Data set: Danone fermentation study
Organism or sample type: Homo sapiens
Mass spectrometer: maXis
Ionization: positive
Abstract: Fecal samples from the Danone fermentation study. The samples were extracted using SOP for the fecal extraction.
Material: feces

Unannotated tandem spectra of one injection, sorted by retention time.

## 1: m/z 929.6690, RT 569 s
DOMINANT, > 25 %: 737.506, 929.670. INTERMEDIATE, 5–25 %: 117.091, 389.256, 447.289, 505.333, 563.373, 621.410, 679.459, 795.539, 796.551, 853.583, 927.187, 928.163.

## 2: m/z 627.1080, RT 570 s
DOMINANT, > 25 %: 99.079, 117.092, 186.121, 215.148, 247.828, 248.166, 389.252, 438.285, 447.291, 467.310, 503.319, 505.334, 621.417, 625.503.

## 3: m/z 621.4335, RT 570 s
DOMINANT, > 25 %: 81.031, 99.080, 117.091, 175.133, 244.165, 247.830, 273.189, 389.252, 438.287, 447.293, 467.308, 618.743, 619.370, 619.406.

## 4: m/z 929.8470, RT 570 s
DOMINANT, > 25 %: 929.847. INTERMEDIATE, 5–25 %: 117.113, 175.166, 447.381, 505.432, 563.483, 621.538, 679.592, 737.641, 795.698, 853.747, 926.871, 927.861, 928.344.

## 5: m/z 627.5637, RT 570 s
DOMINANT, > 25 %: 99.099, 117.113, 175.164, 186.159, 215.188, 247.875, 248.213, 267.228, 447.383, 505.431, 563.487, 621.537, 625.616, 627.571.

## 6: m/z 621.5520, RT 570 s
DOMINANT, > 25 %: 81.048, 99.099, 117.112, 215.190, 244.214, 247.878, 273.242, 389.326, 409.348, 438.372, 447.377, 505.430, 618.865, 619.525.

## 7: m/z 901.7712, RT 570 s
DOMINANT, > 25 %: 899.294, 899.794, 901.772. INTERMEDIATE, 5–25 %: 87.060, 878.765, 879.259, 879.762. MINOR, ≤ 5 %: 99.099, 117.113, 203.166, 287.237, 842.406, 897.825, 899.446.

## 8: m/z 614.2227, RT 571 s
DOMINANT, > 25 %: 87.061, 99.098, 108.106, 117.113, 137.134, 157.152, 166.159, 175.167, 186.159, 195.188, 215.188, 244.211, 447.379, 505.428.

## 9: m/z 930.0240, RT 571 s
DOMINANT, > 25 %: 930.023. INTERMEDIATE, 5–25 %: 389.401, 447.467, 505.530, 563.592, 621.657, 679.717, 680.717, 737.784, 795.850, 853.914, 927.041, 927.546, 928.519.

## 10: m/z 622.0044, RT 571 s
DOMINANT, > 25 %: 81.062, 117.135, 175.200, 186.194, 244.258, 247.925, 389.397, 409.427, 438.455, 447.464, 467.487, 505.530, 619.608, 619.657.

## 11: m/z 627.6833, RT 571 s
DOMINANT, > 25 %: 99.117, 117.135, 157.163, 175.199, 186.193, 267.278, 305.991, 389.401, 409.427, 447.464, 505.527, 563.594, 621.658, 625.735.

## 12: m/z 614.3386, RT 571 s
DOMINANT, > 25 %: 87.078, 99.118, 108.126, 115.121, 117.136, 137.157, 166.191, 175.200, 186.197, 195.881, 215.235, 233.262, 447.466, 563.596.

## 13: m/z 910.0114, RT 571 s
DOMINANT, > 25 %: 87.077, 99.117, 101.134, 108.128, 115.119, 117.136, 157.183, 175.199, 233.264, 291.330, 349.388. INTERMEDIATE, 5–25 %: 137.159, 159.200, 204.230.

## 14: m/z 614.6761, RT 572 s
DOMINANT, > 25 %: 81.063, 99.117, 108.127, 115.119, 117.134, 137.159, 175.198, 186.195, 195.222, 195.880, 215.232, 233.263, 291.325, 447.461.

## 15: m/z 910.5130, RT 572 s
DOMINANT, > 25 %: 87.076, 99.119, 108.127, 115.119, 117.136, 175.199, 204.233, 233.264, 262.297, 291.326. INTERMEDIATE, 5–25 %: 137.159, 157.182, 320.355, 349.391.

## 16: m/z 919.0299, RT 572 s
DOMINANT, > 25 %: 99.118, 117.136, 175.200, 244.259, 273.290, 447.465, 505.530, 563.591, 621.657, 679.721, 737.783, 795.846, 916.971, 917.475.

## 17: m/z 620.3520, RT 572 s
DOMINANT, > 25 %: 81.062, 99.118, 117.136, 175.198, 186.195, 247.923, 331.337, 380.394, 389.400, 409.424, 438.455, 447.465, 505.526, 563.592.

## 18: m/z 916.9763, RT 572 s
DOMINANT, > 25 %: 101.134, 117.136, 175.200, 215.228, 233.261, 244.259, 302.323, 447.465, 563.592, 621.656, 679.717, 737.786, 795.850, 916.972.

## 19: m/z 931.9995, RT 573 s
DOMINANT, > 25 %: 932.000. INTERMEDIATE, 5–25 %: 929.524, 930.023. MINOR, ≤ 5 %: 117.136, 389.400, 447.465, 505.527, 563.589, 621.656, 679.719, 737.782, 795.849, 853.910, 911.973.

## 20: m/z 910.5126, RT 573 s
DOMINANT, > 25 %: 99.117, 101.134, 115.120, 117.135, 157.181, 175.198, 233.264, 262.296, 291.326. INTERMEDIATE, 5–25 %: 87.078, 137.158, 204.231, 320.361, 349.393.

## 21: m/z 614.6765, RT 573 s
DOMINANT, > 25 %: 99.117, 108.127, 115.118, 117.135, 137.158, 166.190, 175.201, 186.196, 195.223, 215.233, 233.264, 389.402, 447.459, 505.528.

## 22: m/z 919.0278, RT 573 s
DOMINANT, > 25 %: 117.135, 175.200, 215.228, 244.259, 273.290, 447.464, 505.529, 563.591, 621.654, 679.720, 737.784, 795.848, 916.970, 917.474.

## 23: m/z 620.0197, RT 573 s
DOMINANT, > 25 %: 81.062, 117.135, 175.200, 186.196, 247.923, 267.280, 273.293, 273.793, 351.360, 380.394, 389.401, 409.423, 438.451, 447.466.

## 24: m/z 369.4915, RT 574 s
DOMINANT, > 25 %: 95.120, 109.142, 133.151, 135.167, 147.174, 149.188, 161.194, 175.215, 367.280. INTERMEDIATE, 5–25 %: 81.101, 163.210, 189.235, 203.257, 243.302.

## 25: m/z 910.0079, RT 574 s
DOMINANT, > 25 %: 87.076, 99.118, 101.134, 108.128, 115.118, 117.135, 157.181, 175.200, 204.230, 233.263, 262.295, 291.326, 349.391. INTERMEDIATE, 5–25 %: 320.360.

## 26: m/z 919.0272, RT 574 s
DOMINANT, > 25 %: 117.135, 175.200, 233.264, 244.259, 273.290, 302.321, 447.465, 505.528, 563.590, 621.656, 679.717, 737.782, 795.846, 853.910.

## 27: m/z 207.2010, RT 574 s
DOMINANT, > 25 %: 148.143, 165.176, 207.202. INTERMEDIATE, 5–25 %: 124.133, 125.119, 166.162, 167.163. MINOR, ≤ 5 %: 83.091, 88.088, 110.879, 135.132, 149.148, 150.122, 165.119.

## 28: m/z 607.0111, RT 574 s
DOMINANT, > 25 %: 87.078, 108.126, 117.136, 175.199, 233.262. INTERMEDIATE, 5–25 %: 99.117, 115.121, 137.161, 166.192, 176.204, 204.230, 367.410, 603.640, 604.635.

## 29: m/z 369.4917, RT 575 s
DOMINANT, > 25 %: 81.100, 109.143, 123.164, 135.169, 147.172, 149.191, 161.193, 175.215, 215.260, 243.301. INTERMEDIATE, 5–25 %: 95.121, 121.145, 189.236, 367.285.

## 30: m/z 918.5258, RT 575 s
DOMINANT, > 25 %: 101.135, 117.135, 175.199, 233.263, 244.258, 273.290, 302.323, 447.465, 505.531, 563.595, 621.655, 679.717, 737.781, 795.848.

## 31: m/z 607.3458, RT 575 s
DOMINANT, > 25 %: 117.135, 137.159, 175.199, 233.262. INTERMEDIATE, 5–25 %: 87.075, 108.129, 115.118, 157.181, 166.192, 262.293, 291.332, 483.532, 605.635, 605.695.

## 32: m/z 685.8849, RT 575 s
DOMINANT, > 25 %: 401.384, 402.387, 513.462, 667.882, 683.791, 684.206. INTERMEDIATE, 5–25 %: 99.119, 105.112, 200.195, 345.202, 404.407, 625.629, 629.329, 668.874.

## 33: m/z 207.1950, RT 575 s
DOMINANT, > 25 %: 165.177. INTERMEDIATE, 5–25 %: 83.091, 124.133, 125.122, 148.144, 166.159. MINOR, ≤ 5 %: 82.104, 84.076, 147.146, 149.145.

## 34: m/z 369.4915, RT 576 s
DOMINANT, > 25 %: 95.121, 109.142, 121.146, 135.169, 147.172, 149.187, 161.193, 175.214, 215.258, 257.320, 367.280. INTERMEDIATE, 5–25 %: 93.104, 189.233, 201.239.

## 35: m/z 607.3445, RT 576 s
DOMINANT, > 25 %: 87.077, 99.118, 108.126, 115.116, 117.134, 157.183, 175.200, 233.262, 604.659. INTERMEDIATE, 5–25 %: 137.159, 166.191, 262.302, 367.403, 605.674.

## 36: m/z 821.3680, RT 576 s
DOMINANT, > 25 %: 157.181, 821.374. INTERMEDIATE, 5–25 %: 99.119, 115.119, 117.133, 175.198, 206.214, 233.263, 293.324, 798.358, 798.863, 817.874, 818.384, 818.893.

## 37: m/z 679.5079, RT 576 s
DOMINANT, > 25 %: 337.233, 365.274. INTERMEDIATE, 5–25 %: 338.235, 366.276, 677.664. MINOR, ≤ 5 %: 367.284, 677.726, 677.763.

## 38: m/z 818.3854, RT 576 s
DOMINANT, > 25 %: 99.115, 117.135, 175.198, 814.842, 815.352, 815.859, 815.921, 816.378, 818.386. INTERMEDIATE, 5–25 %: 157.182, 231.248, 701.755, 769.331, 814.911.

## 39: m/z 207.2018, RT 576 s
DOMINANT, > 25 %: 148.143, 165.176, 207.202. INTERMEDIATE, 5–25 %: 124.132, 166.160. MINOR, ≤ 5 %: 83.092, 167.083, 167.164, 168.176.

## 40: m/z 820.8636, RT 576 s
DOMINANT, > 25 %: 818.376, 818.886, 820.869. INTERMEDIATE, 5–25 %: 81.061, 99.119, 115.118, 117.133, 157.180, 175.199, 215.240, 233.267, 816.889, 817.871, 819.293.

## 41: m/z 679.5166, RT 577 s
DOMINANT, > 25 %: 337.233, 365.274. INTERMEDIATE, 5–25 %: 338.231, 366.280, 677.665. MINOR, ≤ 5 %: 142.994, 215.230, 367.281, 676.207, 677.736.

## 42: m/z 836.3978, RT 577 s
DOMINANT, > 25 %: 99.118, 117.134, 175.198, 186.195, 344.701, 409.414, 467.485, 525.550, 554.581, 679.715, 836.393. INTERMEDIATE, 5–25 %: 364.052, 380.385, 621.655.

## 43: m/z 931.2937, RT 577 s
DOMINANT, > 25 %: 928.819, 929.344, 931.300. INTERMEDIATE, 5–25 %: 87.061, 175.167, 447.379, 563.486, 679.594, 737.645, 795.696, 853.748, 907.793, 927.362, 928.322.

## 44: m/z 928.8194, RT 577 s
DOMINANT, > 25 %: 87.060, 117.115, 447.373, 505.431, 563.481, 621.536, 679.586, 737.643, 738.643, 795.696, 853.753, 911.802, 926.866, 928.819.

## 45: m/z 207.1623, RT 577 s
DOMINANT, > 25 %: 148.115, 165.144, 166.129, 207.162. INTERMEDIATE, 5–25 %: 83.078, 84.059, 124.110. MINOR, ≤ 5 %: 82.083, 101.074, 102.074, 125.094, 140.094, 166.093, 167.137.

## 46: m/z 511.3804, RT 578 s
DOMINANT, > 25 %: 142.966. INTERMEDIATE, 5–25 %: 160.980, 508.657, 508.690, 509.602, 509.676, 511.383. MINOR, ≤ 5 %: 89.082, 177.150, 272.338, 432.840, 442.342, 465.465, 508.408.

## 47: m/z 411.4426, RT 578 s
DOMINANT, > 25 %: 411.439. INTERMEDIATE, 5–25 %: 81.086, 83.100, 97.118, 123.132, 128.102, 161.128, 163.178, 199.066, 219.255, 280.119, 365.393, 366.183, 409.176.

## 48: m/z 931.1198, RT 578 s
DOMINANT, > 25 %: 928.646, 929.165, 931.123. INTERMEDIATE, 5–25 %: 87.044, 389.254, 447.294, 505.336, 563.374, 621.420, 679.462, 795.545, 907.616, 908.115, 928.144.

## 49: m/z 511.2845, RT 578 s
DOMINANT, > 25 %: 142.939, 282.283. INTERMEDIATE, 5–25 %: 137.131, 254.205, 254.247, 255.260, 281.297, 283.283, 508.589, 509.506, 509.581, 509.614. MINOR, ≤ 5 %: 144.937, 300.304.

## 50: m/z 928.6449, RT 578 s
DOMINANT, > 25 %: 87.044, 175.135, 563.374, 621.422, 679.460, 737.505, 795.541, 853.593, 907.620, 908.121, 908.618, 926.172, 926.678, 928.647.

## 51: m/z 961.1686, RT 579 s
DOMINANT, > 25 %: 959.664, 961.167. INTERMEDIATE, 5–25 %: 793.605, 956.721, 957.682, 958.195, 958.613, 958.689, 959.192. MINOR, ≤ 5 %: 115.077, 175.134, 621.410, 737.503, 792.608.

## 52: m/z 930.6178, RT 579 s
DOMINANT, > 25 %: 928.644, 930.620. INTERMEDIATE, 5–25 %: 87.044, 679.464, 907.616, 908.114, 908.615, 928.142. MINOR, ≤ 5 %: 117.091, 175.131, 563.381, 621.422, 737.505, 911.633.

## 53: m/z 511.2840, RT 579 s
DOMINANT, > 25 %: 142.939, 254.246, 282.280, 509.506. INTERMEDIATE, 5–25 %: 253.261, 255.253, 271.272, 281.290, 283.283, 299.308, 310.305, 508.584, 509.250, 511.291.

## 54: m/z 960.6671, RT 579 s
DOMINANT, > 25 %: 958.688, 960.666. INTERMEDIATE, 5–25 %: 737.499, 795.541, 957.687, 958.187. MINOR, ≤ 5 %: 81.031, 115.074, 117.093, 175.131, 337.103, 679.452, 957.184, 959.134.

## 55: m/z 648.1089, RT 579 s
DOMINANT, > 25 %: 337.104, 648.110. INTERMEDIATE, 5–25 %: 117.093, 215.143, 267.189, 338.110, 621.408, 645.476, 646.446. MINOR, ≤ 5 %: 87.043, 99.080, 438.288, 445.274, 505.331.

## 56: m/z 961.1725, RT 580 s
DOMINANT, > 25 %: 959.660, 961.170. INTERMEDIATE, 5–25 %: 957.686, 958.186, 958.690, 959.195. MINOR, ≤ 5 %: 99.080, 117.090, 621.414, 679.460, 795.555, 957.188, 957.989, 958.100.

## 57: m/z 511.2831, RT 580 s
DOMINANT, > 25 %: 142.939, 254.249, 282.278, 509.504. INTERMEDIATE, 5–25 %: 144.933, 160.947, 253.260, 255.247, 271.274, 281.295, 299.306, 310.314, 508.580, 511.287.

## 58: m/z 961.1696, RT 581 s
DOMINANT, > 25 %: 959.661, 961.172. INTERMEDIATE, 5–25 %: 958.190, 958.693, 959.191. MINOR, ≤ 5 %: 447.296, 505.339, 621.413, 622.427, 679.459, 737.508, 795.544, 957.183, 957.688.

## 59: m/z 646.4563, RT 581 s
DOMINANT, > 25 %: 117.091, 337.106, 505.337. INTERMEDIATE, 5–25 %: 81.030, 99.081, 157.121, 175.131, 233.174, 267.178, 273.191, 325.219, 447.292, 563.383, 643.445.

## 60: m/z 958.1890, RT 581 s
DOMINANT, > 25 %: 117.088, 175.135, 621.425, 679.466, 737.511, 795.540, 958.188. INTERMEDIATE, 5–25 %: 99.082, 622.422, 738.518, 796.544, 853.583, 955.707, 956.216.

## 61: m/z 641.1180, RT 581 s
DOMINANT, > 25 %: 81.031, 99.082, 117.090, 175.133, 244.166, 247.833, 325.206, 337.102, 447.293, 496.332, 638.103, 638.433, 638.768, 639.096.

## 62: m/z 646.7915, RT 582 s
DOMINANT, > 25 %: 99.081, 117.091, 186.126, 215.146, 267.179, 273.190, 337.103, 389.254, 409.270, 447.291, 505.335, 563.373, 621.418. INTERMEDIATE, 5–25 %: 438.287.

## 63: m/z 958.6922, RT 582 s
DOMINANT, > 25 %: 117.089, 621.419, 679.461, 958.693. INTERMEDIATE, 5–25 %: 389.249, 447.303, 505.331, 563.371, 737.504, 795.549, 853.593, 912.642, 955.709, 957.192.

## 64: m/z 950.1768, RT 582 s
DOMINANT, > 25 %: 99.081, 117.091, 175.133, 244.166, 679.467, 945.647, 946.147, 946.649, 947.149. INTERMEDIATE, 5–25 %: 563.381, 621.422, 737.504, 795.545, 853.599.

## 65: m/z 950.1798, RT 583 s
DOMINANT, > 25 %: 117.092, 175.133, 233.175, 273.188, 563.382, 621.423, 679.463, 945.643, 946.144, 946.653, 947.153. INTERMEDIATE, 5–25 %: 302.212, 447.301, 737.502.

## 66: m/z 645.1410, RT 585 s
DOMINANT, > 25 %: 117.090, 215.146, 244.166, 247.829, 267.179, 305.872, 389.250, 409.268, 438.286, 447.295, 496.332, 505.331, 563.375, 621.421.

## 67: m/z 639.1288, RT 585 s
DOMINANT, > 25 %: 81.030, 117.091, 186.125, 215.146, 233.174, 247.832, 267.176, 325.201, 337.106, 380.247, 389.252, 438.287, 447.295, 467.316.

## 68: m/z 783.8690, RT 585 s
DOMINANT, > 25 %: 781.892, 783.876. INTERMEDIATE, 5–25 %: 117.090, 157.122, 554.369, 738.506, 780.565, 781.541, 782.223. MINOR, ≤ 5 %: 87.045, 101.095, 389.252, 429.283, 496.333.

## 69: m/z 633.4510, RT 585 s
DOMINANT, > 25 %: 81.031, 99.079, 108.086, 117.091, 137.106, 166.128, 175.131, 195.149, 195.806, 233.174, 273.187, 447.295, 505.334, 631.490.

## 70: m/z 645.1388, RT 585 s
DOMINANT, > 25 %: 99.081, 117.091, 175.133, 186.123, 247.829, 267.177, 305.873, 325.221, 389.249, 409.268, 438.288, 447.293, 505.334, 621.420.

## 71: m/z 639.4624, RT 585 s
DOMINANT, > 25 %: 99.080, 117.091, 175.134, 247.831, 267.176, 273.189, 380.247, 389.249, 409.267, 409.773, 438.288, 447.293, 467.313, 621.416.

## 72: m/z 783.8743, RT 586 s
DOMINANT, > 25 %: 783.872. INTERMEDIATE, 5–25 %: 117.090, 186.122, 389.247, 467.313, 496.331, 781.215, 781.548, 781.892, 782.223. MINOR, ≤ 5 %: 81.031, 87.043, 621.421, 782.170.

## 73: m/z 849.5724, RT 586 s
DOMINANT, > 25 %: 847.602, 849.575. INTERMEDIATE, 5–25 %: 87.042, 142.941, 157.123, 215.165, 310.851, 322.234, 826.575, 827.060, 846.594, 847.099, 847.255, 847.698.

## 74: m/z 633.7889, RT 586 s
DOMINANT, > 25 %: 87.045, 99.080, 108.085, 117.090, 137.106, 157.120, 166.128, 175.133, 195.801, 215.148, 224.170, 233.173, 447.295, 631.486.

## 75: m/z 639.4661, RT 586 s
DOMINANT, > 25 %: 81.031, 99.080, 117.091, 175.132, 186.125, 247.829, 267.176, 273.184, 389.249, 409.264, 438.287, 447.291, 467.310, 505.339.

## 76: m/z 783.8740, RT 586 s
DOMINANT, > 25 %: 782.222, 783.874. INTERMEDIATE, 5–25 %: 99.081, 117.090, 157.122, 409.261, 447.290, 467.300, 505.332, 563.385, 583.391, 737.497, 781.542, 781.891.

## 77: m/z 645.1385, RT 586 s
DOMINANT, > 25 %: 81.031, 99.080, 117.090, 157.105, 247.830, 267.175, 389.250, 409.267, 438.286, 447.294, 467.310, 505.333, 563.373, 621.419.

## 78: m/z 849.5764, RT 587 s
DOMINANT, > 25 %: 847.093, 847.602, 849.576. INTERMEDIATE, 5–25 %: 87.043, 133.107, 142.938, 365.139, 808.005, 826.569, 827.077, 846.057, 846.577, 846.897, 847.243.

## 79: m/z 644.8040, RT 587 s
DOMINANT, > 25 %: 81.031, 117.090, 175.133, 247.831, 267.175, 305.872, 380.247, 389.251, 409.268, 438.288, 447.294, 505.336, 563.373, 621.418.

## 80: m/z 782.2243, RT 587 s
DOMINANT, > 25 %: 87.043, 99.080, 244.164, 255.233, 331.215, 380.247, 505.327, 563.374, 621.419, 737.501, 779.518, 780.522, 780.571, 782.226.

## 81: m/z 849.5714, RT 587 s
DOMINANT, > 25 %: 847.603, 849.578. INTERMEDIATE, 5–25 %: 87.045, 99.079, 157.122, 310.848, 827.073, 828.590, 845.605, 846.096, 846.582, 846.926, 847.097, 847.262.

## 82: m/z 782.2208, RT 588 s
DOMINANT, > 25 %: 87.043, 101.099, 117.093, 496.326, 505.323, 679.486, 779.495, 780.563, 782.222. INTERMEDIATE, 5–25 %: 99.080, 389.249, 409.271, 621.427, 737.505.

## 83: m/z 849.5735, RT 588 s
DOMINANT, > 25 %: 847.594, 849.577. INTERMEDIATE, 5–25 %: 87.046, 99.078, 157.124, 365.139, 759.531, 805.541, 827.068, 845.616, 846.600, 846.930, 847.104, 847.214.

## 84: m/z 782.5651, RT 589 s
DOMINANT, > 25 %: 99.081, 101.096, 115.077, 389.255, 409.269, 438.288, 467.312, 554.377, 621.425, 679.458, 737.504, 779.505, 780.545, 782.555.

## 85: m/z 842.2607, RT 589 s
DOMINANT, > 25 %: 839.931, 840.263, 840.599, 842.252. INTERMEDIATE, 5–25 %: 175.133, 337.106, 409.268, 554.377, 679.461, 783.537, 783.879, 784.204, 838.610, 839.658.

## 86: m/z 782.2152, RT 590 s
DOMINANT, > 25 %: 87.045, 175.133, 467.309, 554.370, 563.372, 779.521, 782.221. INTERMEDIATE, 5–25 %: 157.125, 247.836, 364.241, 447.300, 583.390, 780.517, 780.589.

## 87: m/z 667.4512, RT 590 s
DOMINANT, > 25 %: 365.139, 667.452. INTERMEDIATE, 5–25 %: 197.112, 325.198, 326.207, 385.228, 429.283, 648.440, 648.790, 664.464, 665.122, 665.479, 665.799, 665.946.

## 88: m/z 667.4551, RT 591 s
DOMINANT, > 25 %: 667.454. INTERMEDIATE, 5–25 %: 81.030, 87.044, 117.086, 215.146, 325.199, 326.196, 365.136, 366.134, 648.445, 665.134, 665.557, 665.797, 665.954.

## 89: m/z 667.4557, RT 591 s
DOMINANT, > 25 %: 667.455. INTERMEDIATE, 5–25 %: 81.030, 87.044, 117.091, 186.124, 233.174, 365.135, 648.449, 665.509. MINOR, ≤ 5 %: 244.163, 621.414, 665.143, 665.460, 665.793.

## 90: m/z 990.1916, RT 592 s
DOMINANT, > 25 %: 988.679, 990.189. INTERMEDIATE, 5–25 %: 960.662, 986.203, 986.703, 987.218, 987.709, 988.221. MINOR, ≤ 5 %: 505.334, 853.595, 911.634, 961.191, 961.662, 988.511.

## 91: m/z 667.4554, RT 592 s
DOMINANT, > 25 %: 667.454. INTERMEDIATE, 5–25 %: 117.090, 175.134, 247.831, 267.176, 325.201, 648.112, 665.803. MINOR, ≤ 5 %: 244.163, 273.191, 365.138, 389.254, 563.372, 665.128.
